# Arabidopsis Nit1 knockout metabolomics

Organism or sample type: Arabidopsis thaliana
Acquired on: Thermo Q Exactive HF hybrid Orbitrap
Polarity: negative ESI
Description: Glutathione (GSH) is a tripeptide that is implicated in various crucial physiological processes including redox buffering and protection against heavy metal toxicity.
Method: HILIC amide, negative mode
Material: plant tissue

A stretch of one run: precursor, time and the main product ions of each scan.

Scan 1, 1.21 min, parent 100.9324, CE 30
[59.012,1.0]  [73.028,1.6]  [100.932,100.0]

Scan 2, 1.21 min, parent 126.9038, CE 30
[126.875,0.9]  [126.904,100.0]  [126.926,1.3]

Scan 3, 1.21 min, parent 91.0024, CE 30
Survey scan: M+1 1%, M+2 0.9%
[56.782,100.0]

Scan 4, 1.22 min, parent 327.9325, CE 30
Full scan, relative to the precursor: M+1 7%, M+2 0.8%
[126.904,100.0]  [214.922,1.0]

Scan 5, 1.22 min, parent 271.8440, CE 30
[126.904,100.0]  [126.927,1.4]  [254.817,10.9]  [271.844,10.9]

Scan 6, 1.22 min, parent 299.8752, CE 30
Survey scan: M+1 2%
[126.904,100.0]  [126.927,1.0]  [254.817,7.5]  [299.875,1.5]

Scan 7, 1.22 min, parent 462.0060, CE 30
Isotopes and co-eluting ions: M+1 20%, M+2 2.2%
[126.882,1.1]  [126.904,100.0]

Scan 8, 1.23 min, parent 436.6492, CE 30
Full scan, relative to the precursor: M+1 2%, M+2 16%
[126.904,100.0]  [126.927,1.1]

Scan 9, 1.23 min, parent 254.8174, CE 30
[115.003,1.9]  [126.904,100.0]  [126.926,1.3]  [175.024,12.4]  [254.817,15.7]

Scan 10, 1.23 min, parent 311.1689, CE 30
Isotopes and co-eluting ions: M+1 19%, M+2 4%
[183.011,4.4]  [311.169,100.0]

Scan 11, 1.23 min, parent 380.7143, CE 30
[126.904,100.0]  [126.927,1.3]  [380.714,20.4]

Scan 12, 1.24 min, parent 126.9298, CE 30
[126.875,0.7]  [126.904,100.0]  [126.927,1.3]

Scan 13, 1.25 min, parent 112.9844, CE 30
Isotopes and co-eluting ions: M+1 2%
[68.994,100.0]  [112.984,4.6]

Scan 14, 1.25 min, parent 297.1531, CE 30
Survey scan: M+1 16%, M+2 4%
[183.011,5.7]  [297.153,100.0]

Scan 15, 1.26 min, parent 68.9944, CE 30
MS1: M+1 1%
[68.994,100.0]

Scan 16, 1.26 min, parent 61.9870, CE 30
[61.987,100.0]

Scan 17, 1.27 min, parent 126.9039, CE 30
[126.882,1.0]  [126.904,100.0]  [126.927,0.6]  [126.932,1.0]  [127.039,1.0]

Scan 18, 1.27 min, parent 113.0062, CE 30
[68.994,100.0]

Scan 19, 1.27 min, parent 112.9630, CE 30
[68.994,100.0]

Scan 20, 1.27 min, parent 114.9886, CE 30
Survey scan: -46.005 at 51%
[68.994,100.0]  [69.998,1.8]  [71.049,4.5]  [72.977,1.1]  [114.989,4.6]

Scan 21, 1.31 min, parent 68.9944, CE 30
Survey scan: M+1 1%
[68.994,100.0]

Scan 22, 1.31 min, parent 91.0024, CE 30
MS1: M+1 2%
[61.323,100.0]

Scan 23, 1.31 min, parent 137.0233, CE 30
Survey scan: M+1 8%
[93.033,100.0]  [137.023,30.2]

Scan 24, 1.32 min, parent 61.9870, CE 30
[61.987,100.0]

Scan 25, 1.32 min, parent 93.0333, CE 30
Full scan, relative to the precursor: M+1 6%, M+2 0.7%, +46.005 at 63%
[65.038,2.1]  [93.033,100.0]

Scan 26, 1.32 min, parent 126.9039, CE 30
[79.956,5.2]  [80.964,5.1]  [126.904,100.0]

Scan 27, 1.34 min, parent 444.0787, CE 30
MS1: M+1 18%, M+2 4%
[61.987,100.0]

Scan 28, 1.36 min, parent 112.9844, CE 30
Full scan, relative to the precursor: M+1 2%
[68.994,100.0]  [112.985,3.9]

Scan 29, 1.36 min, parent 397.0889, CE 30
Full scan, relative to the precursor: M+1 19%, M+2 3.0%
[61.987,100.0]

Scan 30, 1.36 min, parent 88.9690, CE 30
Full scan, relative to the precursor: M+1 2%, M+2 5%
[60.974,43.1]  [88.969,100.0]
